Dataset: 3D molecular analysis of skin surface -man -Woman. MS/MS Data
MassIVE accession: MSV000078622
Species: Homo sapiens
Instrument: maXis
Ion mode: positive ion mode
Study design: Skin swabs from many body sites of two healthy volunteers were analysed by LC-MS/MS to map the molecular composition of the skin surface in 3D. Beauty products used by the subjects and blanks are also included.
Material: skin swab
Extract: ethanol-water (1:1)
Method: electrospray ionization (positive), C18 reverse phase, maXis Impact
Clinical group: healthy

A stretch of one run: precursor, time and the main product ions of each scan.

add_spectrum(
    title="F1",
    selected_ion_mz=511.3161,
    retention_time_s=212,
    mz=[103.057, 138.028, 207.064, 222.061, 225.058, 226.814, 264.094, 265.107, 267.155, 268.149, 285.119, 294.144, 297.117, 303.088, 340.200, 353.207, 373.133, 405.321, 427.219, 479.750, 509.214, 509.282],
    i=[244, 201, 196, 191, 225, 201, 191, 191, 1000, 211, 215, 239, 201, 230, 225, 316, 196, 196, 201, 220, 206, 239]
)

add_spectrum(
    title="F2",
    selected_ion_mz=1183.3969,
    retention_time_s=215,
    mz=[208.122, 243.032, 266.925, 311.978, 404.136, 426.101, 428.236, 433.110, 457.144, 493.279, 546.210, 603.219, 604.205, 649.063, 659.106, 661.156, 694.242, 709.242, 807.272, 828.761, 988.731, 1181.814],
    i=[212, 251, 274, 307, 268, 196, 352, 212, 240, 251, 318, 1000, 430, 224, 201, 257, 324, 257, 240, 285, 201, 229]
)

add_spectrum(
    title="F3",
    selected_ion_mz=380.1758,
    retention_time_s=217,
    mz=[98.103, 150.066, 172.104, 175.121, 189.090, 205.184, 207.072, 211.102, 223.083, 233.107, 248.084, 248.140, 249.070, 259.944, 276.839, 281.138, 307.146, 307.180, 313.157, 338.898, 356.131, 378.191],
    i=[157, 187, 552, 164, 183, 157, 194, 157, 146, 138, 134, 1000, 231, 142, 153, 168, 175, 179, 146, 205, 209, 160]
)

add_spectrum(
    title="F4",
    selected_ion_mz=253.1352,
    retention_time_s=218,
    mz=[110.090, 135.031, 149.094, 159.064, 160.914, 167.147, 169.126, 179.100, 183.034, 191.105, 207.141, 213.002, 213.041, 213.105, 215.141, 233.075, 234.172, 235.105, 236.952, 245.078, 251.066, 251.123],
    i=[1000, 606, 465, 606, 705, 718, 718, 493, 507, 521, 550, 620, 465, 564, 465, 479, 676, 634, 676, 507, 521, 550]
)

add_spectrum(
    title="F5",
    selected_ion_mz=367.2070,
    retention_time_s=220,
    mz=[121.096, 133.065, 140.068, 155.080, 165.094, 193.930, 220.147, 244.107, 276.339, 291.160, 299.193, 302.836, 309.137, 309.167, 315.193, 332.076, 333.217, 347.934, 365.138, 365.191, 365.320, 367.206],
    i=[103, 131, 134, 140, 126, 100, 123, 97, 103, 151, 123, 103, 109, 103, 123, 174, 129, 111, 1000, 317, 109, 991]
)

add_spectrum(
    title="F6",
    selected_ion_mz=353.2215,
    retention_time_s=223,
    mz=[78.075, 107.089, 153.089, 181.090, 183.913, 195.174, 196.056, 245.007, 248.116, 251.100, 263.089, 266.091, 283.161, 294.987, 297.193, 310.087, 326.106, 337.142, 337.205, 343.103, 351.177, 351.209],
    i=[411, 457, 325, 302, 310, 434, 341, 295, 349, 341, 364, 333, 411, 426, 310, 310, 325, 302, 426, 325, 1000, 907]
)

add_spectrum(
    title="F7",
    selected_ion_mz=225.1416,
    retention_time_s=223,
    mz=[95.095, 107.076, 113.100, 119.079, 127.055, 129.046, 129.123, 130.832, 141.961, 145.092, 180.044, 187.166, 189.130, 191.108, 198.074, 205.115, 206.154, 207.138, 209.082, 210.201, 223.131, 225.146],
    i=[212, 151, 203, 179, 184, 250, 226, 175, 170, 212, 179, 189, 179, 231, 269, 193, 208, 189, 241, 255, 292, 1000]
)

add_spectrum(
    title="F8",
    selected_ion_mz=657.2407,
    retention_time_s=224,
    mz=[114.108, 169.062, 181.048, 322.132, 341.203, 343.104, 349.220, 350.169, 353.095, 365.191, 367.164, 419.126, 501.038, 535.289, 540.903, 544.664, 551.163, 591.688, 603.198, 605.366, 636.851, 655.352],
    i=[294, 284, 1000, 223, 340, 223, 310, 310, 330, 218, 294, 492, 239, 223, 254, 325, 259, 294, 264, 239, 244, 228]
)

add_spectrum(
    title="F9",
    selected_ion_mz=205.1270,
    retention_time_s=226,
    mz=[109.100, 113.966, 117.069, 150.812, 157.127, 162.986, 163.027, 163.075, 164.073, 179.124, 187.038, 189.047, 193.072, 205.131],
    i=[168, 272, 190, 141, 332, 245, 196, 228, 92, 168, 49, 163, 223, 1000]
)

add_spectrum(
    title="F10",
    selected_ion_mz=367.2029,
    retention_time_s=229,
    mz=[125.097, 128.062, 167.072, 167.147, 177.993, 204.042, 240.167, 251.124, 252.126, 254.010, 265.033, 265.137, 267.212, 287.950, 305.164, 319.248, 324.210, 331.171, 349.205, 356.214, 365.139, 365.195],
    i=[258, 247, 221, 242, 216, 232, 216, 368, 411, 242, 211, 226, 211, 216, 242, 216, 211, 226, 226, 211, 753, 1000]
)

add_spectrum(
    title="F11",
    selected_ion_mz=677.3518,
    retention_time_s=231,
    mz=[171.101, 286.112, 311.244, 317.125, 337.208, 351.182, 364.989, 367.141, 367.198, 381.150, 480.138, 516.303, 565.274, 587.160, 624.107, 642.539, 657.028, 660.236, 674.359, 674.874, 675.021, 677.361],
    i=[271, 240, 265, 271, 306, 571, 245, 281, 260, 250, 240, 265, 255, 291, 250, 255, 388, 245, 260, 796, 260, 1000]
)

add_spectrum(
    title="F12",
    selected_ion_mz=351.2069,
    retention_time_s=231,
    mz=[133.070, 137.029, 145.171, 149.135, 161.131, 167.175, 169.123, 184.053, 214.108, 221.104, 231.036, 235.099, 257.067, 262.131, 266.314, 271.132, 281.194, 305.188, 315.132, 323.021, 342.701, 349.161],
    i=[395, 456, 491, 386, 509, 421, 439, 430, 386, 386, 491, 605, 465, 447, 526, 518, 447, 500, 553, 474, 421, 1000]
)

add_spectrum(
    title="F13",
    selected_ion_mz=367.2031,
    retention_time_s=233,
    mz=[91.059, 185.099, 189.069, 190.126, 193.122, 195.098, 223.098, 233.115, 251.128, 252.113, 257.077, 281.154, 283.148, 289.113, 294.208, 315.125, 323.086, 335.265, 339.103, 349.202, 365.131, 365.194],
    i=[186, 138, 126, 165, 141, 144, 186, 147, 123, 129, 207, 141, 132, 171, 120, 168, 144, 132, 132, 201, 1000, 746]
)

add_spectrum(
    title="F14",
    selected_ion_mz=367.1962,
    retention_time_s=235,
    mz=[109.104, 118.043, 120.080, 147.042, 163.072, 183.104, 233.110, 238.043, 246.744, 251.125, 265.139, 268.081, 285.788, 295.766, 307.143, 309.161, 314.260, 335.109, 336.170, 340.089, 365.137, 365.192],
    i=[121, 121, 189, 115, 124, 127, 145, 115, 177, 262, 127, 130, 127, 127, 203, 127, 124, 121, 124, 180, 1000, 428]
)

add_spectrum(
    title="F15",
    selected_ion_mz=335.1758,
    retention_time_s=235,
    mz=[111.084, 137.055, 155.080, 167.110, 172.116, 174.816, 181.046, 187.090, 189.068, 206.100, 219.040, 234.147, 240.145, 294.187, 295.044, 297.079, 317.135, 327.148, 328.673, 333.168, 333.213, 333.249],
    i=[488, 464, 429, 607, 524, 476, 464, 524, 333, 333, 595, 691, 655, 429, 441, 607, 417, 631, 310, 1000, 357, 321]
)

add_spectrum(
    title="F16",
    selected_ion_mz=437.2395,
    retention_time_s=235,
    mz=[109.033, 157.084, 177.094, 179.115, 196.100, 200.137, 251.002, 284.142, 307.114, 336.159, 337.108, 354.169, 367.211, 381.231, 383.177, 403.768, 405.670, 433.242, 435.160, 435.198, 435.239, 435.275],
    i=[183, 215, 215, 191, 228, 199, 187, 183, 171, 228, 199, 191, 203, 171, 219, 171, 171, 199, 297, 508, 1000, 272]
)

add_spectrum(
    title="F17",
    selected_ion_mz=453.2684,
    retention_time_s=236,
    mz=[101.058, 105.069, 123.055, 157.104, 168.074, 185.086, 187.040, 253.132, 267.123, 287.190, 295.157, 297.161, 322.717, 331.214, 357.085, 360.108, 380.109, 381.165, 409.117, 449.140, 451.226, 451.265],
    i=[456, 424, 312, 416, 352, 432, 320, 360, 336, 344, 376, 320, 360, 360, 344, 432, 360, 312, 312, 336, 536, 1000]
)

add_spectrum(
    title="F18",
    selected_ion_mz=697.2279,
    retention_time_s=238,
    mz=[161.061, 177.049, 199.063, 229.110, 233.077, 277.087, 285.116, 291.085, 298.085, 337.185, 352.388, 357.133, 365.202, 443.146, 466.189, 489.146, 542.060, 549.112, 577.333, 614.038, 655.901, 695.013],
    i=[735, 647, 1000, 618, 662, 544, 721, 544, 632, 573, 691, 647, 573, 573, 838, 559, 765, 765, 794, 603, 897, 721]
)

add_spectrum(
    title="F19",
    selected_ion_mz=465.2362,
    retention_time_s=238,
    mz=[133.065, 157.062, 179.067, 199.119, 208.090, 216.113, 234.083, 243.144, 249.107, 251.135, 255.061, 273.103, 289.116, 307.128, 313.266, 348.662, 355.113, 392.147, 409.228, 435.117, 463.210, 463.262],
    i=[519, 481, 607, 595, 493, 722, 582, 734, 823, 620, 519, 481, 557, 481, 670, 810, 823, 569, 1000, 532, 658, 734]
)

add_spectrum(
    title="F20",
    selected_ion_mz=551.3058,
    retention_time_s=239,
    mz=[128.075, 137.059, 157.099, 159.044, 185.083, 249.151, 279.152, 289.099, 325.191, 327.238, 335.182, 337.130, 341.122, 355.108, 355.151, 385.206, 393.689, 459.099, 527.465, 539.168, 549.269, 549.302],
    i=[696, 583, 658, 658, 734, 583, 646, 658, 759, 658, 1000, 810, 709, 912, 646, 747, 772, 607, 709, 747, 949, 975]
)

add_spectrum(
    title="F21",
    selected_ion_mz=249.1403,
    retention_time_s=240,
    mz=[123.044, 123.078, 125.055, 133.097, 135.054, 144.113, 149.931, 157.099, 171.891, 189.121, 191.094, 194.143, 198.073, 202.105, 205.035, 205.061, 209.094, 227.120, 233.156, 234.154, 247.073, 247.137],
    i=[355, 306, 355, 315, 331, 379, 339, 177, 226, 355, 177, 451, 363, 331, 266, 444, 323, 468, 395, 379, 250, 1000]
)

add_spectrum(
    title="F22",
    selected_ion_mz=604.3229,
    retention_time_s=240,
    mz=[155.877, 201.113, 209.079, 251.166, 259.127, 293.191, 294.153, 331.109, 340.185, 351.209, 363.178, 364.195, 365.195, 393.192, 394.187, 435.184, 549.234, 570.824, 586.255, 599.040, 602.147, 604.331],
    i=[326, 355, 297, 326, 290, 391, 290, 290, 427, 355, 341, 370, 384, 312, 355, 391, 413, 304, 304, 348, 486, 1000]
)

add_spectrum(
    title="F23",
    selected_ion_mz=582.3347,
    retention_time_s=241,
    mz=[167.072, 168.074, 177.054, 205.047, 245.078, 247.070, 257.141, 265.130, 267.148, 281.141, 295.147, 371.103, 419.243, 455.066, 483.217, 494.142, 498.221, 526.191, 579.181, 579.359, 580.356, 582.334],
    i=[526, 454, 526, 433, 423, 454, 516, 443, 547, 433, 454, 557, 598, 505, 433, 536, 485, 505, 485, 650, 485, 1000]
)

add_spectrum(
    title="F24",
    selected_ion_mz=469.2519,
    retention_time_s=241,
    mz=[167.067, 189.912, 205.089, 209.036, 223.092, 225.085, 240.081, 241.115, 267.121, 287.052, 314.151, 399.134, 409.181, 412.118, 424.689, 451.138, 453.496, 461.927, 466.253, 467.233, 467.271, 469.255],
    i=[241, 251, 241, 257, 257, 289, 257, 294, 257, 257, 342, 278, 310, 273, 278, 278, 241, 310, 294, 481, 1000, 690]
)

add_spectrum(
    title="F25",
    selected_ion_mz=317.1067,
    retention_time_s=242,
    mz=[105.030, 107.047, 108.998, 110.108, 147.976, 149.057, 151.098, 152.046, 155.105, 185.042, 189.060, 190.959, 211.061, 215.125, 225.153, 251.090, 254.276, 260.093, 292.231, 295.030, 298.160, 315.118],
    i=[247, 233, 270, 205, 214, 1000, 191, 191, 228, 326, 237, 219, 177, 200, 195, 219, 205, 256, 195, 242, 219, 181]
)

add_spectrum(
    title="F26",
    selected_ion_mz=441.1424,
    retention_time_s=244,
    mz=[123.049, 151.113, 163.105, 177.099, 178.123, 242.126, 275.202, 276.045, 283.100, 303.189, 313.058, 340.203, 385.108, 395.203, 402.202, 407.239, 422.894, 427.124, 437.899, 438.228, 439.273, 439.333],
    i=[776, 895, 791, 746, 657, 761, 701, 672, 716, 791, 686, 821, 761, 761, 746, 701, 925, 851, 716, 1000, 686, 880]
)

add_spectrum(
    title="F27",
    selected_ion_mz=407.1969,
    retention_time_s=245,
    mz=[97.038, 111.044, 143.109, 149.094, 158.096, 176.115, 209.076, 218.152, 260.011, 289.820, 294.136, 336.140, 340.199, 373.231, 387.087, 389.161, 389.208, 389.303, 391.229, 402.880, 405.187, 405.218],
    i=[339, 330, 461, 356, 374, 496, 348, 374, 374, 496, 496, 426, 435, 574, 400, 391, 583, 496, 339, 339, 1000, 339]
)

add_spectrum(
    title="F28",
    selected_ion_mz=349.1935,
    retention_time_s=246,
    mz=[92.041, 148.077, 155.070, 207.101, 211.096, 212.103, 215.181, 225.040, 236.128, 242.843, 250.007, 266.103, 276.061, 291.194, 297.076, 307.257, 310.107, 330.827, 331.189, 347.146, 347.186, 349.196],
    i=[181, 200, 209, 205, 181, 167, 149, 149, 172, 167, 163, 228, 167, 172, 214, 158, 200, 186, 237, 265, 172, 1000]
)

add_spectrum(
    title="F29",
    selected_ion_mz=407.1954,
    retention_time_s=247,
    mz=[105.930, 109.062, 120.078, 181.044, 181.130, 223.092, 227.045, 235.096, 251.119, 265.078, 270.115, 271.087, 337.149, 371.202, 373.234, 384.101, 387.232, 389.201, 402.246, 405.153, 405.186, 405.240],
    i=[621, 591, 621, 531, 955, 591, 546, 667, 667, 637, 682, 591, 773, 591, 546, 621, 606, 712, 546, 621, 1000, 925]
)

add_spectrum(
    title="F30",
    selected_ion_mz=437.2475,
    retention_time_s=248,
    mz=[131.087, 153.050, 222.854, 257.122, 287.167, 299.100, 317.082, 319.177, 321.043, 323.147, 348.098, 362.124, 363.113, 389.216, 402.182, 403.269, 412.150, 417.216, 417.261, 435.237, 435.265, 437.251],
    i=[206, 192, 201, 243, 229, 220, 224, 196, 220, 196, 210, 192, 210, 192, 271, 248, 201, 220, 229, 1000, 874, 696]
)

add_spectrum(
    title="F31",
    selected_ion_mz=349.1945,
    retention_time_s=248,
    mz=[107.051, 107.086, 144.096, 177.092, 189.049, 211.151, 224.891, 235.105, 251.150, 255.131, 256.790, 257.122, 273.139, 274.124, 288.132, 291.167, 294.194, 327.166, 331.146, 347.088, 347.190, 349.198],
    i=[182, 138, 131, 128, 151, 151, 165, 195, 162, 151, 141, 148, 131, 125, 128, 138, 128, 141, 145, 118, 175, 1000]
)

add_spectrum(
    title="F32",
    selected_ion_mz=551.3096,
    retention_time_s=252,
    mz=[102.067, 177.082, 197.071, 197.108, 199.119, 265.154, 309.177, 317.124, 336.158, 354.068, 374.183, 460.234, 500.123, 515.222, 517.968, 538.996, 547.085, 548.281, 549.159, 549.291, 549.704, 551.313],
    i=[176, 205, 190, 168, 187, 183, 216, 190, 179, 220, 176, 168, 249, 179, 183, 187, 172, 205, 326, 505, 190, 1000]
)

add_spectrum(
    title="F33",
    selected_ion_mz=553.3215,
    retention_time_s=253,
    mz=[147.081, 160.077, 160.990, 167.115, 173.059, 175.010, 221.119, 222.207, 223.133, 294.081, 341.122, 344.161, 365.127, 389.181, 441.053, 519.528, 527.502, 527.959, 528.275, 536.344, 551.279, 551.322],
    i=[390, 407, 390, 398, 373, 364, 432, 364, 542, 407, 407, 364, 432, 415, 415, 449, 390, 559, 491, 449, 712, 1000]
)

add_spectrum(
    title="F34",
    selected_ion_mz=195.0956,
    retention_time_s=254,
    mz=[134.107, 135.047, 143.102, 146.060, 151.120, 175.147, 177.091, 193.052, 193.091, 193.124, 193.143],
    i=[644, 542, 797, 560, 1000, 661, 746, 847, 509, 678, 576]
)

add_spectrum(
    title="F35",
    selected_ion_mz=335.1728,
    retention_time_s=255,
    mz=[101.061, 103.053, 108.967, 158.963, 167.072, 169.217, 181.105, 207.055, 216.102, 221.096, 222.088, 240.920, 261.246, 276.104, 277.131, 279.145, 280.201, 281.151, 283.123, 285.711, 333.161, 333.203],
    i=[797, 562, 594, 547, 891, 656, 672, 625, 562, 1000, 781, 765, 578, 641, 531, 625, 516, 625, 625, 547, 687, 781]
)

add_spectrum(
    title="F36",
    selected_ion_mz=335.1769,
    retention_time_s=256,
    mz=[97.099, 105.035, 107.084, 120.995, 136.906, 153.018, 155.132, 199.100, 219.135, 226.215, 232.852, 237.105, 267.068, 281.131, 306.037, 317.126, 317.213, 332.708, 332.763, 333.165, 333.199, 335.180],
    i=[118, 127, 169, 121, 157, 130, 136, 127, 127, 166, 121, 124, 130, 121, 175, 133, 121, 163, 133, 228, 284, 1000]
)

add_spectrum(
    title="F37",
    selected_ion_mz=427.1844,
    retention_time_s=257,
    mz=[95.044, 124.111, 183.115, 197.119, 205.101, 237.117, 254.070, 261.143, 265.814, 275.127, 283.147, 285.937, 288.085, 340.240, 368.206, 375.251, 394.251, 411.201, 420.194, 425.153, 425.252, 425.293],
    i=[577, 551, 641, 526, 577, 756, 564, 513, 590, 987, 615, 590, 590, 654, 513, 679, 654, 538, 564, 615, 1000, 962]
)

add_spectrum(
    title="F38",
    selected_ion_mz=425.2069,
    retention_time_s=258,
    mz=[103.871, 111.073, 135.086, 143.085, 151.052, 167.113, 203.065, 204.070, 221.090, 225.133, 247.138, 253.113, 254.157, 259.043, 263.166, 289.214, 338.180, 372.219, 373.230, 387.894, 421.242, 423.210],
    i=[831, 558, 519, 493, 636, 741, 611, 558, 649, 935, 636, 546, 597, 507, 857, 611, 493, 519, 584, 519, 702, 1000]
)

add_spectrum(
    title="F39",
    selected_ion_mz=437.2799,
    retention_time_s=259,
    mz=[121.065, 146.156, 153.089, 191.003, 215.035, 217.042, 248.144, 265.149, 309.099, 331.116, 341.250, 375.122, 395.108, 399.206, 419.219, 421.230, 421.262, 422.387, 434.752, 434.984, 435.109, 435.239],
    i=[357, 396, 260, 292, 286, 247, 266, 266, 357, 240, 247, 273, 266, 260, 273, 247, 390, 253, 331, 357, 305, 1000]
)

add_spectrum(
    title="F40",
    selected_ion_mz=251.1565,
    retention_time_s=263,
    mz=[95.920, 111.868, 119.087, 120.134, 123.009, 141.064, 147.033, 151.042, 153.095, 171.099, 178.993, 182.878, 186.011, 193.052, 203.085, 203.105, 205.131, 207.161, 233.157, 234.157, 235.129, 249.144],
    i=[194, 295, 289, 278, 200, 194, 250, 244, 289, 211, 206, 194, 244, 283, 278, 267, 250, 206, 239, 222, 244, 1000]
)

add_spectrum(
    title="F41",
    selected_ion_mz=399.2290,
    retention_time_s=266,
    mz=[123.047, 175.069, 188.120, 205.084, 211.131, 220.897, 238.987, 239.175, 250.060, 291.191, 301.217, 306.156, 327.224, 335.947, 337.061, 371.141, 379.105, 381.216, 383.251, 397.172, 397.217, 397.262],
    i=[677, 806, 629, 677, 580, 629, 742, 1000, 677, 661, 580, 613, 645, 580, 629, 661, 822, 726, 580, 726, 726, 629]
)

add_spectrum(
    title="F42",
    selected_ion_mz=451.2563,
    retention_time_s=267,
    mz=[155.068, 181.015, 181.095, 207.113, 236.092, 246.139, 261.108, 271.166, 275.156, 276.012, 279.156, 289.184, 297.210, 309.171, 336.156, 367.717, 374.157, 407.171, 413.230, 430.319, 432.270, 449.253],
    i=[244, 250, 267, 279, 250, 244, 267, 256, 279, 273, 413, 250, 326, 326, 262, 285, 262, 273, 250, 314, 267, 1000]
)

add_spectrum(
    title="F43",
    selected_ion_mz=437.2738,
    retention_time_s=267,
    mz=[114.017, 135.114, 137.099, 165.094, 211.151, 271.176, 277.111, 278.146, 283.147, 299.162, 316.119, 333.192, 347.007, 385.651, 401.109, 413.222, 417.257, 418.796, 419.274, 426.200, 435.241, 435.273],
    i=[115, 156, 133, 125, 112, 122, 122, 145, 138, 117, 112, 115, 143, 135, 135, 125, 145, 133, 153, 125, 314, 1000]
)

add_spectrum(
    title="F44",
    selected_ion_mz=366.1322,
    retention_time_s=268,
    mz=[109.029, 117.074, 133.100, 137.095, 165.092, 169.015, 185.048, 189.077, 192.055, 208.073, 221.128, 231.254, 249.142, 292.194, 319.138, 321.114, 327.116, 350.273, 351.254, 364.228, 364.306, 366.136],
    i=[171, 246, 201, 251, 201, 241, 186, 271, 201, 276, 296, 191, 221, 196, 181, 206, 186, 171, 196, 211, 286, 1000]
)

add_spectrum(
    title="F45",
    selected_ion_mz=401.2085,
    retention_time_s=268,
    mz=[143.106, 147.043, 181.049, 187.984, 197.116, 213.114, 223.012, 227.122, 232.060, 235.102, 249.111, 259.168, 261.101, 263.199, 296.123, 329.352, 338.202, 366.188, 383.236, 386.230, 399.226, 399.325],
    i=[521, 493, 648, 507, 747, 1000, 465, 437, 648, 535, 493, 521, 450, 732, 620, 450, 563, 592, 676, 479, 493, 563]
)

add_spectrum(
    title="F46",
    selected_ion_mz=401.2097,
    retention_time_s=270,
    mz=[122.066, 123.082, 133.065, 139.146, 189.104, 208.082, 213.105, 217.086, 221.036, 227.135, 236.052, 337.105, 340.677, 357.100, 357.138, 365.255, 368.183, 370.106, 379.140, 383.228, 393.725, 399.141],
    i=[818, 782, 727, 745, 982, 691, 854, 709, 800, 836, 745, 691, 727, 836, 763, 782, 709, 763, 927, 890, 1000, 763]
)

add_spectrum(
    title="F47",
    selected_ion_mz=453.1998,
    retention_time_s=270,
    mz=[141.958, 149.099, 154.029, 168.002, 171.104, 175.087, 195.115, 223.101, 245.131, 251.150, 259.091, 263.102, 263.166, 287.811, 331.062, 336.192, 341.070, 372.227, 418.188, 422.780, 450.251, 451.269],
    i=[122, 131, 147, 156, 122, 135, 131, 171, 135, 144, 156, 162, 138, 125, 125, 141, 159, 196, 141, 159, 171, 1000]
)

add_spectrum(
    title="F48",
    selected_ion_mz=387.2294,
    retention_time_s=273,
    mz=[97.100, 120.078, 126.097, 137.055, 141.014, 147.088, 148.048, 167.064, 188.229, 191.069, 251.030, 275.110, 277.130, 309.077, 319.148, 321.221, 341.140, 351.141, 352.224, 356.149, 369.228, 371.208],
    i=[671, 586, 573, 915, 622, 598, 524, 549, 634, 537, 524, 512, 512, 549, 634, 610, 598, 537, 598, 598, 1000, 854]
)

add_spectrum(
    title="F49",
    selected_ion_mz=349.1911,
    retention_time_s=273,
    mz=[109.058, 164.060, 169.108, 174.111, 207.090, 215.152, 219.111, 230.123, 245.121, 247.173, 251.128, 259.229, 291.160, 292.000, 304.101, 306.149, 307.254, 313.252, 329.211, 333.220, 336.188, 347.177],
    i=[740, 560, 780, 520, 420, 820, 900, 680, 580, 780, 880, 600, 600, 680, 560, 840, 720, 600, 760, 780, 900, 1000]
)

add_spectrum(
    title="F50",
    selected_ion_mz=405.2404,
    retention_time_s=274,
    mz=[97.100, 105.071, 123.077, 125.097, 133.026, 166.948, 181.049, 187.035, 193.124, 196.045, 217.144, 228.150, 235.007, 238.056, 245.143, 268.801, 349.160, 369.223, 387.237, 387.286, 388.242, 403.212],
    i=[173, 288, 235, 226, 189, 202, 230, 214, 202, 189, 749, 173, 193, 198, 502, 193, 181, 420, 1000, 230, 288, 181]
)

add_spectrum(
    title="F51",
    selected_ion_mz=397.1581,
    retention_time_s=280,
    mz=[123.043, 151.032, 175.042, 179.070, 222.136, 245.117, 246.115, 261.104, 273.133, 280.217, 287.130, 293.181, 295.240, 297.151, 317.139, 330.248, 355.151, 359.259, 365.077, 377.282, 391.127, 395.265],
    i=[283, 323, 1000, 425, 291, 370, 291, 331, 425, 315, 354, 409, 417, 378, 307, 291, 331, 347, 315, 362, 504, 402]
)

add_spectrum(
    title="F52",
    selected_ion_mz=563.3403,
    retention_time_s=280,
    mz=[192.113, 277.084, 278.089, 291.113, 308.102, 335.094, 362.196, 369.081, 377.228, 392.652, 408.196, 409.262, 457.740, 482.120, 485.241, 503.303, 505.323, 512.201, 539.704, 560.332, 561.289, 561.322],
    i=[505, 1000, 495, 516, 634, 473, 538, 505, 538, 581, 602, 538, 538, 484, 495, 516, 516, 516, 505, 516, 602, 591]
)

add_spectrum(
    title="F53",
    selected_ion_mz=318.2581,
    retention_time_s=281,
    mz=[112.973, 116.953, 135.040, 149.058, 151.062, 199.169, 200.173, 201.172, 207.110, 222.085, 227.114, 254.102, 271.163, 275.143, 276.141, 294.095, 299.172, 299.206, 300.157],
    i=[101, 174, 208, 208, 222, 1000, 401, 179, 169, 169, 169, 217, 208, 179, 295, 159, 208, 169, 164]
)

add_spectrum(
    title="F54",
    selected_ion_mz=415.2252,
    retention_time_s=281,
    mz=[105.073, 107.086, 143.087, 171.055, 171.102, 183.139, 189.103, 191.066, 227.132, 253.085, 255.042, 282.755, 297.134, 313.185, 322.128, 369.104, 369.165, 372.211, 378.245, 382.655, 396.146, 400.221],
    i=[619, 778, 873, 619, 746, 698, 889, 651, 1000, 635, 1000, 921, 635, 619, 698, 778, 682, 809, 825, 825, 778, 714]
)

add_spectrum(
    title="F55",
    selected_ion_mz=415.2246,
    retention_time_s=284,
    mz=[95.087, 105.918, 125.097, 135.047, 148.087, 195.029, 220.960, 249.098, 249.139, 251.094, 267.202, 291.201, 294.143, 299.220, 301.214, 309.172, 318.090, 331.157, 377.213, 395.253, 399.230, 413.209],
    i=[574, 1000, 633, 765, 662, 633, 647, 647, 750, 794, 721, 647, 677, 633, 897, 735, 677, 677, 633, 794, 882, 603]
)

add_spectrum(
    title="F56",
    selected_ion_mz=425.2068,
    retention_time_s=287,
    mz=[96.089, 105.067, 109.102, 217.142, 221.122, 225.124, 247.060, 263.124, 273.110, 273.159, 280.097, 281.825, 282.875, 325.210, 338.912, 364.848, 372.223, 384.202, 405.718, 419.190, 422.493, 423.216],
    i=[577, 590, 538, 577, 526, 538, 538, 718, 513, 641, 577, 474, 692, 577, 500, 705, 654, 628, 577, 551, 705, 1000]
)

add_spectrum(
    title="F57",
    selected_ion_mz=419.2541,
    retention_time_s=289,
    mz=[118.970, 123.049, 125.102, 165.092, 191.063, 196.142, 217.118, 227.051, 227.126, 235.092, 235.129, 279.152, 293.068, 334.162, 371.240, 385.225, 399.238, 401.227, 416.769, 417.086, 417.175, 417.221],
    i=[463, 622, 756, 463, 561, 512, 549, 512, 585, 524, 524, 500, 524, 598, 476, 561, 598, 1000, 476, 671, 598, 720]
)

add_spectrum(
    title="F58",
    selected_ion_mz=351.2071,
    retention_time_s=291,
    mz=[133.098, 134.089, 175.108, 189.137, 203.102, 213.125, 222.126, 235.181, 239.126, 261.210, 285.156, 297.106, 300.202, 311.198, 317.167, 319.198, 333.201, 334.213, 339.081, 345.769, 349.158, 349.198],
    i=[393, 308, 393, 596, 351, 479, 330, 436, 298, 404, 340, 340, 500, 340, 436, 511, 447, 447, 383, 532, 457, 1000]
)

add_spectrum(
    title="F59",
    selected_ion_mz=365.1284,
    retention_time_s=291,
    mz=[111.971, 161.129, 168.059, 169.061, 190.102, 212.141, 217.083, 223.086, 229.921, 233.070, 243.094, 265.101, 271.182, 275.080, 299.206, 303.168, 317.249, 319.223, 347.218, 350.169, 363.216, 365.133],
    i=[106, 88, 91, 109, 100, 93, 93, 86, 91, 97, 95, 88, 86, 86, 97, 84, 84, 102, 113, 88, 158, 1000]
)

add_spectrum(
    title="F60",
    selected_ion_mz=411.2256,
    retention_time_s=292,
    mz=[103.979, 107.086, 135.123, 141.090, 161.088, 164.162, 214.050, 219.155, 223.139, 240.084, 254.086, 254.149, 281.131, 323.225, 329.247, 339.128, 391.217, 392.155, 393.235, 405.201, 409.165, 409.261],
    i=[606, 728, 849, 697, 652, 697, 879, 591, 773, 1000, 591, 788, 682, 758, 621, 576, 576, 667, 606, 864, 591, 697]
)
